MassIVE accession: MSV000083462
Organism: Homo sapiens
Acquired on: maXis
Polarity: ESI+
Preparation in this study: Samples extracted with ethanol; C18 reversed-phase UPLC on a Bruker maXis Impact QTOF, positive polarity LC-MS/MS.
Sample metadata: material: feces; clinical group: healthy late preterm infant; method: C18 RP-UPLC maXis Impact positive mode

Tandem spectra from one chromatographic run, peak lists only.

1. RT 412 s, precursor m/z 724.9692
Very strong, over 60%: 133.088
Strong, 25 to 60%: 247.209; 291.236; 89.062; 177.115
Medium, 5 to 25%: 144.080; 121.067; 166.093; 165.094; 451.237

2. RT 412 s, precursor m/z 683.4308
Very strong, over 60%: 683.425
Medium, 5 to 25%: 133.089; 680.417; 247.210; 680.918; 89.062; 177.116
Weak, up to 5%: 291.238; 121.067; 681.420

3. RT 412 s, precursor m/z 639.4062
Very strong, over 60%: 639.398
Medium, 5 to 25%: 636.389; 133.089; 636.890; 247.211; 89.063
Weak, up to 5%: 177.116; 291.238; 637.393; 121.068

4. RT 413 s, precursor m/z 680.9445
Very strong, over 60%: 365.144
Strong, 25 to 60%: 133.088; 337.111; 247.210; 89.063; 291.237; 177.116
Medium, 5 to 25%: 366.147; 121.067; 144.080

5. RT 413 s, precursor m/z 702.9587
Very strong, over 60%: 133.088; 247.210
Strong, 25 to 60%: 365.144; 177.115; 291.238; 89.062; 166.094; 144.080; 121.067
Medium, 5 to 25%: 451.240

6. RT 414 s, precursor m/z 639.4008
Very strong, over 60%: 639.397
Medium, 5 to 25%: 636.388; 133.089; 636.889; 89.062; 247.210
Weak, up to 5%: 177.116; 121.067; 291.237; 637.390

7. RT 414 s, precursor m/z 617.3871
Very strong, over 60%: 617.383
Medium, 5 to 25%: 614.375; 133.088; 614.875; 540.016; 89.062
Weak, up to 5%: 247.210; 121.067; 177.115; 291.238

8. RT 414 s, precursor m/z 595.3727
Very strong, over 60%: 595.370
Medium, 5 to 25%: 592.360; 133.088; 592.863; 247.210; 89.062
Weak, up to 5%: 593.363; 121.067; 177.116; 291.239

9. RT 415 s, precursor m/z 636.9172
Very strong, over 60%: 133.089; 247.210
Strong, 25 to 60%: 89.062; 177.116; 121.067; 291.237; 144.080
Medium, 5 to 25%: 407.210; 166.094; 165.093

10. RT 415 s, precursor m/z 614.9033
Very strong, over 60%: 133.089; 247.210; 89.062; 177.115
Strong, 25 to 60%: 121.067; 291.238; 144.079; 165.094; 166.093; 451.239

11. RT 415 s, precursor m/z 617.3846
Very strong, over 60%: 617.382
Medium, 5 to 25%: 540.016; 614.372; 614.876; 133.088; 89.062
Weak, up to 5%: 558.026; 247.209; 121.067; 477.998

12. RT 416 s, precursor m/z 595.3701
Very strong, over 60%: 595.368
Medium, 5 to 25%: 592.360; 592.863; 133.089
Weak, up to 5%: 89.062; 247.209; 177.116; 593.362; 121.067; 144.079

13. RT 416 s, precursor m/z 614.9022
Very strong, over 60%: 133.089; 89.062
Strong, 25 to 60%: 247.210; 121.067; 177.115; 144.079; 291.237; 407.209
Medium, 5 to 25%: 147.082; 451.237

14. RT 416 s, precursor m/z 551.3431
Very strong, over 60%: 551.341
Medium, 5 to 25%: 548.331; 548.835; 133.088; 549.333; 247.209
Weak, up to 5%: 89.062; 121.066; 177.115; 451.238

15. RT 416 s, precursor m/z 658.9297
Very strong, over 60%: 133.089; 365.142
Strong, 25 to 60%: 247.208; 89.062; 177.116; 291.238; 144.080; 121.068; 166.093
Medium, 5 to 25%: 451.237

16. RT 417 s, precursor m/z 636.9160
Very strong, over 60%: 133.088; 177.114; 89.062; 337.110
Strong, 25 to 60%: 247.208; 291.237; 121.067; 144.080; 149.098; 451.237

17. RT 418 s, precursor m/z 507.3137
Very strong, over 60%: 507.313
Medium, 5 to 25%: 504.806; 504.303; 505.306; 121.066; 89.062; 149.061; 177.114; 451.211; 133.087

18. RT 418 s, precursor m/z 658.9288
Very strong, over 60%: 365.143; 133.087
Strong, 25 to 60%: 177.115; 247.211; 89.063
Medium, 5 to 25%: 291.236; 144.080; 166.093; 121.067; 366.146

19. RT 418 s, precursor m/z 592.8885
Very strong, over 60%: 133.088; 89.062
Strong, 25 to 60%: 247.208; 177.114; 121.066; 144.080; 166.094; 451.236
Medium, 5 to 25%: 495.264; 147.082

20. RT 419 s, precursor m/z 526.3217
Very strong, over 60%: 341.310
Strong, 25 to 60%: 342.314
Medium, 5 to 25%: 149.062; 155.013; 526.316; 173.023; 354.307; 89.063; 121.067; 98.987

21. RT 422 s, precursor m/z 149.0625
Very strong, over 60%: 105.037
Strong, 25 to 60%: 95.052
Medium, 5 to 25%: 77.041; 106.042; 149.062
Weak, up to 5%: 96.055

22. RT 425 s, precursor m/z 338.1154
Very strong, over 60%: 338.116
Strong, 25 to 60%: 303.191; 105.037; 163.082
Medium, 5 to 25%: 285.178; 207.062; 163.035

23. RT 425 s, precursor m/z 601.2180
Very strong, over 60%: 601.218
Medium, 5 to 25%: 381.103; 233.083; 479.179
Weak, up to 5%: 382.106; 265.257; 480.180; 365.146; 283.270; 234.086

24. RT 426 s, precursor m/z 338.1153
Very strong, over 60%: 338.115
Strong, 25 to 60%: 303.194; 105.037
Medium, 5 to 25%: 149.064; 163.076; 259.090; 251.086

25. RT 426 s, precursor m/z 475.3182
Very strong, over 60%: 475.315; 322.233
Strong, 25 to 60%: 303.192; 217.132; 359.217; 223.054; 473.357
Medium, 5 to 25%: 112.031; 472.811; 149.015

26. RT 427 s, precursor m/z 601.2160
Very strong, over 60%: 601.216
Medium, 5 to 25%: 381.102; 233.083; 479.177
Weak, up to 5%: 382.105; 480.180; 234.086; 133.088; 365.142; 89.062

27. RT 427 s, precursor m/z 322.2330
Very strong, over 60%: 303.190
Strong, 25 to 60%: 149.015; 131.004; 223.052; 167.027
Medium, 5 to 25%: 285.178; 304.193; 112.031; 286.186; 95.087

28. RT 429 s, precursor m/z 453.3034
Very strong, over 60%: 453.302
Strong, 25 to 60%: 450.292
Medium, 5 to 25%: 450.795; 89.062; 133.088; 451.302; 177.115
Weak, up to 5%: 305.144; 71.089; 87.047

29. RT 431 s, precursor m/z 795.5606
Very strong, over 60%: 795.560
Weak, up to 5%: 133.089; 793.540

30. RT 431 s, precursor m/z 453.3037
Very strong, over 60%: 453.303
Strong, 25 to 60%: 450.295
Medium, 5 to 25%: 450.794; 89.062; 133.088; 451.293
Weak, up to 5%: 233.074; 177.115; 251.083; 85.103

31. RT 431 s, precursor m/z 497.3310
Very strong, over 60%: 497.329
Medium, 5 to 25%: 494.822; 494.320; 133.088; 89.063; 415.192; 177.115
Weak, up to 5%: 495.325; 102.069; 433.203

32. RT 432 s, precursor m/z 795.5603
Very strong, over 60%: 795.561
Weak, up to 5%: 133.088; 89.062; 177.116

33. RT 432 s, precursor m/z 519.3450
Very strong, over 60%: 519.344
Medium, 5 to 25%: 516.335; 517.382; 516.836; 133.088
Weak, up to 5%: 517.342; 89.062; 333.198; 166.093; 144.079

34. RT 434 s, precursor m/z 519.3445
Very strong, over 60%: 519.344
Medium, 5 to 25%: 517.383; 516.335; 516.837; 133.088
Weak, up to 5%: 177.117; 89.062; 144.080; 517.838; 333.195

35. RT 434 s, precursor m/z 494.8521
Very strong, over 60%: 133.088; 89.062
Strong, 25 to 60%: 177.114
Medium, 5 to 25%: 472.311; 333.191; 311.198; 377.217; 289.167; 102.071; 124.084

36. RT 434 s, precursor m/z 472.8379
Very strong, over 60%: 133.089; 89.062
Strong, 25 to 60%: 251.085; 177.116; 333.193; 144.080
Medium, 5 to 25%: 450.296; 207.058; 377.226; 166.093

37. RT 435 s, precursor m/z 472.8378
Very strong, over 60%: 133.088; 89.062
Strong, 25 to 60%: 177.115; 144.079; 450.295
Medium, 5 to 25%: 277.100; 333.195; 251.083; 166.093; 207.057

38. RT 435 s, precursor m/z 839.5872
Very strong, over 60%: 839.588
Weak, up to 5%: 133.088; 836.641; 177.116; 89.062; 837.573

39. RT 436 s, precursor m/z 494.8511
Very strong, over 60%: 133.088; 89.063
Strong, 25 to 60%: 177.115; 144.077; 289.166; 493.332
Medium, 5 to 25%: 85.105; 149.063; 340.225; 277.104

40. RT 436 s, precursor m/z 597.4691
Very strong, over 60%: 133.088; 89.062
Strong, 25 to 60%: 177.116
Medium, 5 to 25%: 85.104; 183.215; 221.143; 595.383; 87.046; 97.105; 117.091

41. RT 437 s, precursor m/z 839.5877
Very strong, over 60%: 839.587
Weak, up to 5%: 133.087; 89.062; 836.639; 177.114

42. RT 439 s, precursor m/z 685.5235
Very strong, over 60%: 133.088; 89.062
Strong, 25 to 60%: 177.116
Medium, 5 to 25%: 85.105; 183.213; 221.143; 127.151; 117.093; 87.046; 134.092

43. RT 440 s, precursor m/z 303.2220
Very strong, over 60%: 89.026
Strong, 25 to 60%: 71.016
Medium, 5 to 25%: 145.089
Weak, up to 5%: 99.008; 167.062; 117.023

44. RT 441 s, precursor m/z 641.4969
Very strong, over 60%: 325.204; 337.111
Medium, 5 to 25%: 133.088; 326.208; 338.115; 89.062; 177.115
Weak, up to 5%: 183.213; 85.104; 327.209

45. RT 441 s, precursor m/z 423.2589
Very strong, over 60%: 180.993
Strong, 25 to 60%: 152.997; 162.982
Medium, 5 to 25%: 199.003; 134.987
Weak, up to 5%: 237.056; 181.996

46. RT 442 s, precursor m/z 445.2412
Very strong, over 60%: 443.343
Medium, 5 to 25%: 445.241; 389.177; 315.102; 179.071
Weak, up to 5%: 259.039; 333.113

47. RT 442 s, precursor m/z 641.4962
Very strong, over 60%: 325.204; 337.111
Strong, 25 to 60%: 133.088
Medium, 5 to 25%: 89.062; 326.208; 338.113; 177.114; 428.281
Weak, up to 5%: 183.214; 85.104

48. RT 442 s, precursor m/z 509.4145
Very strong, over 60%: 133.088; 89.062
Strong, 25 to 60%: 296.198; 177.115
Medium, 5 to 25%: 85.104; 296.699; 71.089; 441.168; 113.133; 133.064

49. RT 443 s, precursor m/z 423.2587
Very strong, over 60%: 180.993
Strong, 25 to 60%: 152.998; 162.982
Medium, 5 to 25%: 199.003; 134.986
Weak, up to 5%: 181.996; 237.057

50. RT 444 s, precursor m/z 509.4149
Very strong, over 60%: 133.088; 89.062
Strong, 25 to 60%: 177.115; 85.104
Medium, 5 to 25%: 296.197; 71.087; 183.213; 327.210; 283.179; 367.089

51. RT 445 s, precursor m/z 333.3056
Very strong, over 60%: 149.063
Strong, 25 to 60%: 105.035
Medium, 5 to 25%: 150.065; 89.062; 151.099; 85.104; 215.026; 179.005
Weak, up to 5%: 197.014; 71.087

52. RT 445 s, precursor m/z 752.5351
Very strong, over 60%: 751.532
Strong, 25 to 60%: 752.536

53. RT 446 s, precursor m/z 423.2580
Very strong, over 60%: 180.993
Strong, 25 to 60%: 152.997; 162.982
Medium, 5 to 25%: 199.004; 134.987; 89.062; 181.997
Weak, up to 5%: 136.077; 133.087; 237.056

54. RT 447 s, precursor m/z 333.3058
Very strong, over 60%: 149.062
Medium, 5 to 25%: 105.035; 95.088; 89.063; 150.067; 71.089; 81.071; 240.273; 151.102; 85.105

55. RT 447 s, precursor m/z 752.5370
Very strong, over 60%: 752.536
Strong, 25 to 60%: 398.265
Medium, 5 to 25%: 221.123; 398.766; 374.266
Weak, up to 5%: 399.265; 374.767; 243.148; 401.272; 399.083

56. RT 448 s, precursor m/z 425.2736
Very strong, over 60%: 180.992
Strong, 25 to 60%: 152.997; 162.981
Medium, 5 to 25%: 199.004; 425.272; 134.988; 89.062
Weak, up to 5%: 182.994; 237.058; 240.158

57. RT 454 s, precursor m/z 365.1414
Very strong, over 60%: 365.142
Medium, 5 to 25%: 335.193; 317.182; 105.037
Weak, up to 5%: 243.101; 215.026; 336.202; 318.185

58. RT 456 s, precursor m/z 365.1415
Very strong, over 60%: 365.141
Medium, 5 to 25%: 335.191; 243.100; 317.184
Weak, up to 5%: 163.079; 336.196; 215.025; 105.035; 303.197; 337.208

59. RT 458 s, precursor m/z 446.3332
Very strong, over 60%: 443.341
Strong, 25 to 60%: 444.345
Medium, 5 to 25%: 136.078; 165.056; 182.083
Weak, up to 5%: 123.046; 147.047; 119.050

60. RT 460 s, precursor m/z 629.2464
Very strong, over 60%: 629.245
Medium, 5 to 25%: 261.114; 409.132; 507.209; 177.114; 410.133; 337.109; 262.116
Weak, up to 5%: 89.062; 338.108

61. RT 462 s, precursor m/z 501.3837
Very strong, over 60%: 501.385
Medium, 5 to 25%: 499.386; 334.103
Weak, up to 5%: 149.061; 499.298; 261.112; 105.036; 335.106

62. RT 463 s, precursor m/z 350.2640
Very strong, over 60%: 331.221; 112.030; 223.052; 149.015
Strong, 25 to 60%: 131.003; 313.208; 121.036; 167.024
Medium, 5 to 25%: 332.221; 93.023

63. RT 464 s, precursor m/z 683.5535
Very strong, over 60%: 353.271
Strong, 25 to 60%: 350.263
Medium, 5 to 25%: 354.274; 231.146; 350.765
Weak, up to 5%: 112.030; 351.266; 355.278; 223.051

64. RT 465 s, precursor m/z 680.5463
Very strong, over 60%: 353.271
Strong, 25 to 60%: 350.263; 231.146
Medium, 5 to 25%: 350.765; 354.275; 112.030; 365.141; 351.267
Weak, up to 5%: 223.052; 387.248

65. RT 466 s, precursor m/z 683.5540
Very strong, over 60%: 353.271
Strong, 25 to 60%: 350.263
Medium, 5 to 25%: 354.274; 231.146; 350.765; 112.030
Weak, up to 5%: 351.265; 223.052; 387.247; 355.277

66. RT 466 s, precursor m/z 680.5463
Very strong, over 60%: 353.271; 350.264
Strong, 25 to 60%: 231.146; 350.765
Medium, 5 to 25%: 354.274; 365.141; 112.030; 337.109; 351.267
Weak, up to 5%: 223.051

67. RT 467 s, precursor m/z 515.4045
Very strong, over 60%: 231.146; 350.263; 112.030; 223.051
Strong, 25 to 60%: 121.036; 350.764; 331.217; 387.248
Medium, 5 to 25%: 149.014; 405.256

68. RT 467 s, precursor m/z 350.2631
Very strong, over 60%: 331.221; 112.031
Strong, 25 to 60%: 223.052; 149.014; 131.003; 313.210; 167.025
Medium, 5 to 25%: 295.197; 121.036; 95.088

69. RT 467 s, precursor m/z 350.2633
Very strong, over 60%: 331.221; 112.030
Strong, 25 to 60%: 149.014; 223.052; 131.003; 313.209; 167.024
Medium, 5 to 25%: 121.035; 93.022; 332.224

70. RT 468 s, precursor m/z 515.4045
Very strong, over 60%: 231.147; 350.264; 112.031; 223.052
Strong, 25 to 60%: 331.219; 350.763; 121.034; 387.248
Medium, 5 to 25%: 131.003; 513.363

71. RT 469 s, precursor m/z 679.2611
Very strong, over 60%: 353.271; 350.263
Strong, 25 to 60%: 350.765; 365.140
Medium, 5 to 25%: 231.146; 337.109; 351.266; 677.491; 366.144; 354.273

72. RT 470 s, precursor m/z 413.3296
Very strong, over 60%: 413.328
Medium, 5 to 25%: 331.217
Weak, up to 5%: 313.210; 159.119; 105.073

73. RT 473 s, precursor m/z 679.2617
Very strong, over 60%: 353.271; 365.141; 350.263
Strong, 25 to 60%: 337.109; 350.765
Medium, 5 to 25%: 366.143; 231.147; 354.274; 677.488; 351.265

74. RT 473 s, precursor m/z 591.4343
Very strong, over 60%: 411.368
Strong, 25 to 60%: 412.371; 589.436
Weak, up to 5%: 413.374; 429.380

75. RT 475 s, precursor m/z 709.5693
Very strong, over 60%: 353.271; 379.287
Strong, 25 to 60%: 363.270; 365.141
Medium, 5 to 25%: 354.275; 380.291; 363.773; 376.279; 231.146; 366.143

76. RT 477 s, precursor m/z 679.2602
Very strong, over 60%: 365.140
Strong, 25 to 60%: 337.109
Medium, 5 to 25%: 366.143; 338.112
Weak, up to 5%: 677.491; 367.144; 337.208

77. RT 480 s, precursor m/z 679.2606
Very strong, over 60%: 365.141
Strong, 25 to 60%: 337.108
Medium, 5 to 25%: 366.144; 338.112
Weak, up to 5%: 337.209

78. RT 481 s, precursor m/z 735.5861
Very strong, over 60%: 379.286
Strong, 25 to 60%: 376.278
Medium, 5 to 25%: 380.290; 376.781
Weak, up to 5%: 377.284; 244.155; 381.293; 733.454; 355.191

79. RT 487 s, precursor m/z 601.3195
Very strong, over 60%: 601.319
Strong, 25 to 60%: 315.101
Medium, 5 to 25%: 545.257; 527.244; 259.036; 499.250; 179.070; 471.183
Weak, up to 5%: 501.263; 316.103

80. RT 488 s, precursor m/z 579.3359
Very strong, over 60%: 262.998
Strong, 25 to 60%: 180.992; 235.002
Medium, 5 to 25%: 244.988; 319.061; 216.992; 219.007; 152.996; 264.001; 199.002

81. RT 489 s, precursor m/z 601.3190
Very strong, over 60%: 601.319
Strong, 25 to 60%: 315.101
Medium, 5 to 25%: 545.256; 527.245; 259.037; 179.069; 499.249; 471.182
Weak, up to 5%: 316.105; 546.262

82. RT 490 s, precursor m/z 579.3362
Very strong, over 60%: 262.998
Strong, 25 to 60%: 180.992; 235.002
Medium, 5 to 25%: 244.987; 319.063; 264.001; 237.055; 219.007; 199.002; 152.996

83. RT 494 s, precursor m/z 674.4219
Very strong, over 60%: 365.141
Strong, 25 to 60%: 337.109; 674.417
Weak, up to 5%: 163.077; 125.002; 366.144; 169.032; 411.141; 445.319; 365.080

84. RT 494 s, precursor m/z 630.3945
Very strong, over 60%: 630.394
Medium, 5 to 25%: 401.293; 445.316; 367.117; 489.348; 533.377; 365.141; 337.105; 85.099
Weak, up to 5%: 455.162

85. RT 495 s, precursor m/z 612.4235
Very strong, over 60%: 612.421
Medium, 5 to 25%: 609.352; 608.886
Weak, up to 5%: 267.162; 610.354; 609.891; 117.092; 317.179; 331.215

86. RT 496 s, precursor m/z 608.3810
Very strong, over 60%: 608.381
Medium, 5 to 25%: 117.092; 337.109; 133.089; 411.142; 367.120; 489.343; 125.001; 267.159; 455.168

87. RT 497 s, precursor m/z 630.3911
Very strong, over 60%: 630.391
Medium, 5 to 25%: 411.144; 533.372; 489.346; 621.426; 124.999; 367.118; 445.317; 490.353; 499.195

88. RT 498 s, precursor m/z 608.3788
Very strong, over 60%: 608.380
Medium, 5 to 25%: 337.110; 169.029; 367.125; 489.343; 533.380; 603.412; 411.142; 455.167; 445.320

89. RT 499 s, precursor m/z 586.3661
Very strong, over 60%: 586.364
Medium, 5 to 25%: 445.321; 489.344; 367.119; 411.144; 558.021; 577.401; 337.107; 499.201; 584.393

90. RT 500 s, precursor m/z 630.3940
Very strong, over 60%: 630.393
Medium, 5 to 25%: 627.416; 533.377; 367.118; 559.384; 411.144; 621.430; 125.004; 578.412; 577.391

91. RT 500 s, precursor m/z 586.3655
Very strong, over 60%: 586.366
Medium, 5 to 25%: 489.342; 367.117; 445.320; 533.368; 411.143; 125.002; 499.194; 515.367; 455.168

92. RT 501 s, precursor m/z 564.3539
Very strong, over 60%: 564.353
Strong, 25 to 60%: 207.138
Medium, 5 to 25%: 251.124; 367.113; 411.143; 207.101; 445.317; 489.344; 165.091; 561.392

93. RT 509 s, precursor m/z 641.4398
Very strong, over 60%: 641.443
Medium, 5 to 25%: 325.206; 337.104
Weak, up to 5%: 117.090; 338.115; 325.168; 639.390; 389.257; 140.070

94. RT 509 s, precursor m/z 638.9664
Very strong, over 60%: 325.200; 637.397
Strong, 25 to 60%: 337.108; 636.335
Medium, 5 to 25%: 117.093; 636.427; 389.260; 186.124; 401.286

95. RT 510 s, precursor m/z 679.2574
Very strong, over 60%: 365.139
Strong, 25 to 60%: 337.108
Medium, 5 to 25%: 366.142; 338.111
Weak, up to 5%: 367.146

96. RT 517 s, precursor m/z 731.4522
Very strong, over 60%: 731.453
Medium, 5 to 25%: 184.076; 337.116
Weak, up to 5%: 729.505; 421.244

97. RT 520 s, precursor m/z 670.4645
Very strong, over 60%: 670.464
Medium, 5 to 25%: 365.140
Weak, up to 5%: 325.199; 667.434; 337.110; 366.149; 563.375; 233.175; 447.299; 632.176

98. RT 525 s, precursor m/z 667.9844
Very strong, over 60%: 665.445
Strong, 25 to 60%: 337.110; 365.139; 666.447; 357.267
Medium, 5 to 25%: 389.258; 563.382; 175.133; 621.422

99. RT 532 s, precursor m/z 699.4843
Very strong, over 60%: 184.075; 699.485
Weak, up to 5%: 117.091; 185.078; 337.106; 125.001; 697.497; 311.300; 387.257; 563.378

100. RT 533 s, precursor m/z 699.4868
Very strong, over 60%: 699.485; 184.074
Weak, up to 5%: 337.110; 447.296; 175.132; 185.077; 389.248; 233.173; 86.098; 186.130

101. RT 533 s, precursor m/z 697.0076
Very strong, over 60%: 117.092; 175.134; 389.251; 447.293; 505.347
Strong, 25 to 60%: 311.297; 337.114; 313.198; 233.172; 371.248

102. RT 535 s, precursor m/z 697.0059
Very strong, over 60%: 447.294
Strong, 25 to 60%: 117.092; 389.255; 505.340; 157.125; 157.105; 695.475; 175.136; 186.125; 313.201

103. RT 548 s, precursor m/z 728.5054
Very strong, over 60%: 728.505
Medium, 5 to 25%: 337.106; 725.829
Weak, up to 5%: 117.091; 447.293; 725.500; 175.135; 679.468; 505.334; 726.168

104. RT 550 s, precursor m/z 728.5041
Very strong, over 60%: 728.504
Medium, 5 to 25%: 337.109; 725.507; 184.073; 725.841
Weak, up to 5%: 117.093; 447.296; 726.498; 726.180; 389.250

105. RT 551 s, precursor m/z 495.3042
Very strong, over 60%: 495.305
Medium, 5 to 25%: 494.571; 495.577
Weak, up to 5%: 495.186; 495.144; 494.480

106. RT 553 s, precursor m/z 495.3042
Very strong, over 60%: 495.303
Weak, up to 5%: 337.104

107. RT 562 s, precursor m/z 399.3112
Very strong, over 60%: 399.312
Medium, 5 to 25%: 115.965; 133.974; 116.973
Weak, up to 5%: 149.060

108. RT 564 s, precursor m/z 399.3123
Very strong, over 60%: 399.312
Medium, 5 to 25%: 115.965; 133.974; 337.116; 184.074

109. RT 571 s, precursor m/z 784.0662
Very strong, over 60%: 175.134; 447.293; 563.375; 337.109; 184.071; 505.341; 117.091; 621.425
Strong, 25 to 60%: 389.250; 99.082

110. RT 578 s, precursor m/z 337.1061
Very strong, over 60%: 337.107
Weak, up to 5%: 335.184

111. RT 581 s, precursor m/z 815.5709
Very strong, over 60%: 815.569
Medium, 5 to 25%: 337.106; 389.254; 175.133
Weak, up to 5%: 505.338; 447.299; 115.076; 679.472; 157.126; 331.212

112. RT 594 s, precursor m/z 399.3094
Very strong, over 60%: 399.310
Medium, 5 to 25%: 115.965; 133.974; 150.096
Weak, up to 5%: 117.960; 159.975; 397.291

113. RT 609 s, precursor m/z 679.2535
Very strong, over 60%: 365.138
Strong, 25 to 60%: 337.105; 366.142
Medium, 5 to 25%: 338.108
Weak, up to 5%: 367.147

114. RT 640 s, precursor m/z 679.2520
Very strong, over 60%: 365.137
Strong, 25 to 60%: 337.105
Medium, 5 to 25%: 366.141; 338.108
Weak, up to 5%: 367.144

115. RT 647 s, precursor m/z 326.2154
Very strong, over 60%: 233.901; 251.911; 261.895
Strong, 25 to 60%: 228.895; 238.878; 116.972; 235.898; 215.889; 256.888; 220.870

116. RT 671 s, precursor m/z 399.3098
Very strong, over 60%: 399.309
Medium, 5 to 25%: 352.682; 264.103; 115.964; 116.975; 353.183; 353.679
Weak, up to 5%: 117.960

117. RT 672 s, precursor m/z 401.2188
Very strong, over 60%: 352.681; 399.309
Strong, 25 to 60%: 353.181; 353.679; 248.070
Medium, 5 to 25%: 264.101; 147.118; 115.964; 117.960; 325.653

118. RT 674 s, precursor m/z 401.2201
Very strong, over 60%: 399.308
Strong, 25 to 60%: 352.681
Medium, 5 to 25%: 353.180; 353.676; 116.973; 248.070; 345.162; 264.102; 115.964
Weak, up to 5%: 163.078
